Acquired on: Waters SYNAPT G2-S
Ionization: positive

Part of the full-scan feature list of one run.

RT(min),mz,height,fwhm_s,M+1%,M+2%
0.59,113.964,2.2e4,6,5,3
0.59,246.862,1.2e4,5,8,9
0.59,141.959,9.4e3,6,5,4
0.59,131.974,4.6e3,6,-,-
0.59,139.988,3.1e3,6,9,49
0.81,131.930,4.0e3,4,5,32
4.64,265.131,3.9e3,47,-,-
4.66,249.158,1.5e4,38,12,1
4.68,227.175,1.1e4,40,-,-
4.76,305.157,3.5e3,11,17,4
5.12,349.183,5.8e3,7,17,-
5.34,215.125,8.9e3,19,11,2
5.43,393.208,6.5e3,6,22,4
5.69,437.234,6.9e3,5,18,3
5.93,481.262,6.4e3,5,20,5
6.13,525.287,6.9e3,5,24,5
6.26,475.324,2.1e5,5,20,2
6.26,453.343,6.0e4,5,23,4
6.26,491.298,1.7e4,6,22,9
6.29,569.313,6.0e3,4,22,5
6.31,182.191,2.4e4,7,12,-
6.40,613.339,5.2e3,4,27,7
6.45,755.370,1.4e4,6,55,-
6.45,755.119,9.7e3,6,126,-
6.50,273.167,4.3e3,9,17,-
6.50,657.365,3.8e3,5,35,-
6.52,229.140,3.3e4,12,10,1
6.55,362.191,5.0e3,5,28,-
6.57,701.392,3.5e3,5,31,9
6.62,384.204,4.7e3,5,32,-
6.65,128.950,4.5e3,62,-,-
6.68,406.217,4.7e3,4,38,-
6.70,185.115,6.1e3,8,10,-
6.70,156.042,3.3e3,36,-,-
6.71,428.230,4.9e3,5,36,-
6.75,450.242,5.4e3,6,32,-
6.75,447.765,3.3e3,6,36,-
6.79,472.255,5.4e3,8,52,-
6.79,469.778,4.1e3,6,-,-
6.83,494.269,5.9e3,4,-,-
6.83,491.791,4.1e3,4,-,-
6.89,1036.850,2.3e4,6,59,77
6.89,982.331,2.2e4,6,58,81
6.89,1036.739,2.1e4,7,61,89
6.89,933.214,2.0e4,6,55,-
6.89,982.279,2.0e4,6,72,94
6.89,1036.795,2.0e4,7,68,83
6.89,933.169,1.9e4,6,57,69
6.89,982.229,1.9e4,6,74,88
6.89,1036.683,1.9e4,6,61,-
6.89,982.386,1.8e4,7,83,89
6.89,1097.662,1.8e4,8,67,-
6.89,1097.723,1.8e4,7,63,-
6.89,1097.838,1.8e4,7,72,92
6.89,982.174,1.8e4,7,67,87
6.89,982.436,1.6e4,10,73,98
6.89,933.315,1.6e4,6,71,74
6.89,1097.607,1.6e4,8,71,-
6.89,1036.627,1.6e4,6,99,-
6.89,933.267,1.6e4,7,70,86
6.89,933.116,1.5e4,6,71,98
6.89,982.122,1.5e4,6,75,-
6.89,1037.960,1.5e4,11,-,-
6.89,1036.574,1.5e4,10,121,-
6.89,1035.683,1.5e4,8,-,-
6.89,933.366,1.5e4,6,-,-
6.89,1096.609,1.4e4,8,-,-
6.89,1035.740,1.4e4,6,-,-
6.89,1166.205,1.4e4,8,60,-
6.89,1166.336,1.4e4,7,-,-
6.89,982.489,1.3e4,11,66,-
6.89,1035.850,1.3e4,6,-,-
6.89,1035.627,1.3e4,7,-,-
6.89,1037.072,1.3e4,11,89,-
6.89,1097.548,1.3e4,7,126,-
6.89,1096.729,1.3e4,8,-,-
6.89,982.542,1.3e4,11,91,-
6.89,982.071,1.3e4,7,-,-
6.89,1166.392,1.3e4,10,86,-
6.89,1166.267,1.3e4,7,-,-
6.89,1097.963,1.3e4,11,102,-
6.89,981.275,1.3e4,6,-,-
6.89,1097.487,1.2e4,11,-,-
6.89,1035.794,1.2e4,7,-,-
6.89,981.384,1.2e4,7,-,-
6.89,1035.961,1.2e4,6,-,-
6.89,1166.138,1.2e4,9,-,-
6.89,1096.545,1.1e4,8,-,-
6.89,933.015,1.1e4,7,92,-
6.89,933.063,1.1e4,7,57,-
6.89,981.227,1.1e4,5,-,-
6.89,1096.785,1.1e4,8,-,-
6.89,888.776,1.1e4,3,-,-
6.89,932.267,1.1e4,6,-,-
6.89,933.415,1.1e4,6,62,-
6.89,932.366,1.1e4,5,-,-
6.89,932.316,1.1e4,3,-,-
6.89,982.012,1.0e4,10,86,-
6.89,1166.454,1.0e4,9,73,-
6.89,981.440,1.0e4,9,-,-
6.89,888.824,1.0e4,3,69,73
6.89,1097.430,1.0e4,7,-,-
6.89,1165.142,9.7e3,5,-,-
6.89,890.632,9.6e3,8,115,-
6.89,982.597,9.6e3,14,-,-
6.89,981.489,9.5e3,7,-,-
6.89,888.923,9.4e3,3,67,103
6.89,982.647,9.3e3,16,-,-
6.89,1096.488,9.2e3,6,-,-
6.89,933.467,9.2e3,9,90,-
6.89,1166.515,9.0e3,13,-,-
6.89,1035.571,8.9e3,5,139,-
6.89,1165.019,8.9e3,7,-,-
6.89,1165.080,8.8e3,8,106,98
6.89,981.542,8.8e3,5,-,-
6.89,932.467,8.5e3,6,-,-
6.89,889.870,8.2e3,6,90,-
6.89,1165.204,8.2e3,10,-,-
6.89,1098.093,7.7e3,10,-,-
6.89,981.119,7.7e3,5,-,-
6.89,932.162,7.3e3,5,-,-
6.89,850.695,6.4e3,8,-,-
6.89,888.014,6.2e3,3,-,-
6.89,887.967,5.7e3,4,-,-
6.89,850.562,5.7e3,6,-,-
6.91,1099.898,1.8e4,12,84,51
6.91,1099.955,1.7e4,12,-,-
6.91,984.491,1.7e4,10,84,-
6.91,1100.070,1.5e4,12,-,-
6.91,1168.704,1.5e4,10,165,-
6.91,1100.135,1.5e4,12,-,-
6.91,1098.899,1.4e4,11,-,-
6.91,1168.643,1.3e4,11,168,-
6.91,1168.768,1.3e4,13,182,-
6.91,1099.013,1.3e4,11,-,-
6.91,1097.951,1.3e4,8,99,-
6.91,1168.829,1.3e4,13,185,-
6.91,981.334,1.3e4,6,-,-
6.91,1099.079,1.3e4,6,-,-
6.91,1098.781,1.2e4,11,-,-
6.91,1167.515,1.2e4,11,127,-
6.91,983.485,1.2e4,9,-,-
6.91,1096.663,1.1e4,7,-,-
6.91,1038.125,1.1e4,10,197,-
6.91,1098.070,1.1e4,14,-,-
6.91,1167.709,1.1e4,10,-,-
6.91,1037.126,1.0e4,13,-,-
6.91,1096.591,1.0e4,5,-,-
6.91,1099.196,1.0e4,15,-,-
6.91,1098.016,1.0e4,14,-,-
6.91,1096.840,9.4e3,11,-,-
6.91,1167.322,9.1e3,5,115,-
6.91,1166.583,8.5e3,8,102,-
6.91,1036.013,8.4e3,14,113,-
6.91,1098.131,8.2e3,16,101,-
6.91,1037.184,7.9e3,17,134,-
6.91,1165.271,7.9e3,6,-,-
6.91,891.965,7.5e3,6,-,-
6.91,1166.638,7.5e3,16,115,-
6.91,1165.333,7.2e3,6,-,-
6.91,982.700,7.1e3,20,-,-
6.91,1164.954,7.0e3,5,-,-
6.91,891.873,6.9e3,7,-,-
6.91,933.866,6.7e3,21,142,-
6.91,890.059,6.5e3,9,142,-
6.91,981.908,5.7e3,6,-,-
6.94,1099.781,2.0e4,13,-,-
6.94,984.541,1.9e4,11,93,-
6.94,1100.251,1.8e4,13,64,36
6.94,984.121,1.7e4,15,87,35
6.94,1100.012,1.7e4,12,73,-
6.94,1100.194,1.5e4,14,71,40
6.94,934.664,1.5e4,16,91,-
6.94,1099.026,1.3e4,9,155,-
6.94,1170.393,1.2e4,13,-,-
6.94,1099.179,1.2e4,12,-,-
6.94,983.643,1.2e4,16,-,-
6.94,936.213,1.2e4,13,-,-
6.94,983.594,1.2e4,13,-,-
6.94,1101.187,1.1e4,6,53,-
6.94,1037.405,9.8e3,15,129,-
6.94,934.511,9.7e3,13,158,-
6.94,890.347,9.1e3,17,83,-
6.94,982.907,8.9e3,10,-,-
6.94,982.857,8.4e3,18,-,-
6.94,890.442,8.2e3,14,89,-
6.94,1169.821,8.1e3,9,148,-
6.94,1101.958,8.0e3,15,-,-
6.94,1098.192,7.6e3,15,-,-
6.94,1169.911,7.5e3,16,-,-
6.94,891.826,7.4e3,8,-,-
6.94,891.922,6.2e3,15,-,-
6.94,933.715,6.0e3,14,-,-
6.96,1100.486,3.6e4,12,44,-
6.96,1100.545,3.4e4,14,44,-
6.96,1100.662,3.2e4,13,39,-
6.96,1100.428,3.2e4,12,48,-
6.96,984.751,3.1e4,12,50,-
6.96,1100.602,3.1e4,13,49,-
6.96,984.803,3.0e4,13,47,-
6.96,984.857,3.0e4,13,39,-
6.96,984.699,2.9e4,12,53,-
6.96,984.909,2.8e4,14,37,-
6.96,1100.369,2.7e4,12,59,-
6.96,1100.721,2.6e4,13,45,-
6.96,984.646,2.5e4,12,76,-
6.96,984.963,2.4e4,13,36,-
6.96,935.613,2.4e4,12,40,-
6.96,1100.781,2.4e4,13,-,-
6.96,1100.310,2.3e4,12,67,25
6.96,983.960,2.3e4,12,-,-
6.96,983.907,2.2e4,14,-,-
6.96,1099.428,2.2e4,12,-,-
6.96,1100.838,2.1e4,13,45,-
6.96,1099.484,2.1e4,13,-,-
6.96,985.013,2.1e4,14,38,-
6.96,935.714,2.1e4,13,-,-
6.96,1099.722,2.0e4,11,-,-
6.96,983.856,2.0e4,15,-,-
6.96,983.804,1.9e4,14,-,-
6.96,984.013,1.9e4,14,-,-
6.96,983.751,1.9e4,15,-,-
6.96,984.067,1.8e4,14,95,34
6.96,934.912,1.5e4,10,99,-
6.96,934.713,1.5e4,17,-,-
6.96,1099.250,1.4e4,13,-,-
6.96,983.654,1.2e4,17,-,-
6.96,934.615,1.2e4,15,-,-
6.96,891.062,1.2e4,16,-,-
6.96,935.103,1.2e4,14,77,-
6.96,1167.891,1.1e4,14,129,-
6.96,1098.487,1.0e4,14,71,-
6.96,935.300,9.8e3,14,-,-
6.96,983.068,9.7e3,14,-,-
6.96,934.996,9.7e3,6,93,-
6.96,1101.092,9.6e3,14,159,-
6.96,890.298,9.0e3,17,-,-
6.96,1098.308,8.7e3,15,-,-
6.96,936.453,8.6e3,13,-,-
6.96,1037.351,8.3e3,17,141,-
6.96,982.809,8.3e3,16,-,-
6.96,1096.769,8.1e3,10,-,-
6.96,1167.272,8.0e3,16,121,-
6.96,890.156,7.9e3,18,101,-
6.96,1167.011,7.6e3,13,108,-
6.96,890.251,7.5e3,16,133,-
6.96,933.815,6.9e3,20,168,-
6.96,933.768,6.8e3,14,164,-
6.96,850.656,6.5e3,8,-,-
6.96,891.393,6.3e3,8,111,-
6.96,1167.056,6.2e3,9,179,-
6.96,1041.128,5.5e3,16,-,-
6.96,1041.236,5.2e3,9,-,-
6.97,1099.661,2.3e4,12,-,-
6.97,1099.601,2.1e4,13,-,-
6.97,1099.547,2.1e4,14,-,-
6.97,984.596,1.9e4,15,85,-
6.97,1099.312,1.8e4,14,-,-
6.97,1168.207,1.8e4,14,-,-
6.97,935.763,1.8e4,16,72,-
6.97,1168.141,1.7e4,14,-,-
6.97,1038.289,1.7e4,15,133,-
6.97,1168.267,1.6e4,14,-,-
6.97,983.697,1.6e4,14,-,-
6.97,1101.132,1.1e4,13,-,-
6.97,985.174,1.0e4,16,53,-
6.97,1101.075,1.0e4,9,-,-
6.97,1098.441,9.7e3,11,-,-
6.97,1037.623,9.4e3,16,-,-
6.97,1037.238,8.6e3,16,137,-
6.97,982.754,8.6e3,17,-,-
6.97,982.797,8.5e3,7,-,-
6.97,1098.349,7.9e3,8,-,-
6.97,1169.938,7.3e3,6,180,-
6.97,1170.691,7.1e3,9,-,-
6.97,1098.214,6.9e3,13,141,-
6.97,983.518,6.6e3,8,-,-
6.97,933.619,6.4e3,11,-,-
6.97,982.710,6.3e3,8,-,-
6.99,1100.949,1.2e4,10,-,-
6.99,1098.372,1.0e4,13,-,-
6.99,1037.457,9.7e3,16,-,-
6.99,1098.422,9.5e3,15,-,-
6.99,1040.795,8.7e3,11,-,-
6.99,1098.239,8.6e3,8,-,-
6.99,1169.724,8.5e3,11,-,-
6.99,982.964,8.5e3,15,-,-
6.99,1166.825,6.7e3,11,123,-
6.99,1101.811,6.5e3,9,87,-
6.99,1098.176,6.4e3,9,-,-
6.99,890.109,6.1e3,11,-,-
6.99,1098.271,5.8e3,7,184,-
6.99,1166.875,5.6e3,9,141,-
6.99,1102.059,5.6e3,7,-,-
6.99,1166.574,5.4e3,12,156,-
7.01,1169.879,7.6e3,15,-,-
7.01,1168.849,7.3e3,9,-,-
7.01,1102.016,7.0e3,16,-,-
7.01,986.012,6.0e3,16,-,-
7.01,935.206,6.0e3,8,-,-
7.01,1102.425,5.8e3,20,-,-
7.02,1101.376,1.1e4,7,-,-
7.02,1101.181,8.2e3,4,-,-
7.04,1050.745,6.2e3,14,-,-
7.04,1170.627,5.5e3,13,-,-
7.04,1049.582,5.5e3,18,-,-
7.04,1102.777,5.1e3,10,-,-
7.06,1112.375,9.0e3,11,-,-
7.06,1050.581,8.6e3,14,-,-
7.06,1111.318,6.6e3,14,-,-
7.06,995.286,6.6e3,12,-,-
7.06,1181.652,6.5e3,10,-,-
7.06,1111.197,6.2e3,16,-,-
7.06,1111.143,6.1e3,10,95,-
7.06,1111.382,5.8e3,14,-,-
7.06,1050.806,5.8e3,13,-,-
7.06,945.570,4.8e3,9,-,-
7.09,1112.319,8.7e3,10,-,-
7.09,1112.437,8.6e3,14,-,-
7.09,1050.521,7.9e3,13,-,-
7.09,1112.203,7.6e3,13,-,-
7.09,1181.960,7.1e3,10,-,-
7.09,1050.468,6.6e3,15,-,-
7.09,1112.494,6.3e3,15,-,-
7.09,1111.259,6.3e3,14,110,-
7.09,1181.900,6.3e3,14,-,-
7.09,1112.080,6.2e3,12,-,-
7.09,1181.585,6.1e3,12,78,-
7.09,995.236,5.6e3,12,-,-
7.09,1180.525,5.4e3,12,92,-
7.09,1180.709,5.3e3,12,116,-
7.09,995.441,5.0e3,14,-,-
7.10,1050.636,8.1e3,9,-,-
7.10,1049.632,5.9e3,13,-,-
7.10,1101.159,5.8e3,12,-,-
7.10,1050.409,5.8e3,14,-,-
7.10,995.181,5.1e3,12,-,-
7.10,1050.361,5.1e3,13,131,-
7.10,1180.582,4.8e3,13,86,-
7.10,1049.801,4.6e3,14,-,-
7.10,1180.458,4.3e3,9,-,-
7.10,994.391,3.9e3,6,-,-
7.12,1168.459,6.8e3,10,-,-
7.12,1181.827,6.2e3,15,-,-
7.12,995.495,6.2e3,12,-,-
7.12,1168.937,4.4e3,6,-,-
7.12,1040.789,4.2e3,6,-,-
7.12,1170.047,3.8e3,5,-,-
7.14,1168.276,5.9e3,25,-,-
7.14,982.333,4.6e3,14,-,-
7.14,1101.524,4.4e3,10,-,-
7.15,1099.842,6.1e3,20,-,-
7.15,934.569,4.3e3,13,-,-
7.15,1170.024,4.3e3,20,-,-
7.17,1180.725,4.4e3,6,-,-
7.17,1170.573,4.0e3,7,-,-
7.17,1096.662,3.4e3,15,-,-
7.19,935.372,4.8e3,8,-,-
7.21,1038.795,6.3e3,24,-,-
7.21,1099.968,5.3e3,10,-,-
7.21,1170.147,4.2e3,17,-,-
7.23,984.441,5.2e3,18,-,-
7.27,1099.751,3.5e3,13,158,-
7.27,1170.197,3.4e3,14,-,-
7.27,1100.815,3.4e3,6,-,-
7.27,1167.405,3.3e3,15,-,-
7.28,1169.524,6.0e3,19,-,-
7.30,936.318,3.5e3,13,-,-
7.30,935.059,3.2e3,14,-,-
7.30,891.967,3.0e3,6,-,-
7.32,1039.901,3.2e3,20,125,-
7.32,1099.575,3.1e3,16,-,-
7.32,1169.595,3.1e3,10,83,-
7.33,1101.489,4.4e3,16,-,-
7.33,985.450,3.3e3,6,-,-
7.33,1099.329,3.3e3,9,-,-
7.33,985.553,3.2e3,10,-,-
7.35,1100.904,3.9e3,22,-,-
7.35,984.337,3.5e3,20,-,-
7.35,1112.443,3.4e3,7,-,-
7.40,1038.577,5.7e3,17,-,-
7.41,935.517,4.7e3,18,-,-
7.41,1169.079,4.0e3,15,-,-
7.43,1112.380,3.3e3,15,-,-
7.45,1097.904,3.4e3,18,-,-
7.45,985.440,3.1e3,24,-,-
7.46,1100.780,4.2e3,26,-,-
7.48,1100.733,5.0e3,11,-,-
7.48,983.969,4.6e3,8,-,-
7.48,983.802,3.3e3,21,-,-
7.53,1099.790,3.8e3,9,-,-
7.53,1099.317,3.2e3,17,-,-
7.54,984.699,3.5e3,24,-,-
7.58,1039.121,3.2e3,18,-,-
7.59,1100.489,5.2e3,17,-,-
7.61,1038.565,3.3e3,17,-,-
7.61,1099.899,3.2e3,23,76,-
7.61,1100.848,3.1e3,12,-,-
7.72,213.145,9.2e3,5,-,-
7.74,1100.475,3.1e3,11,-,-
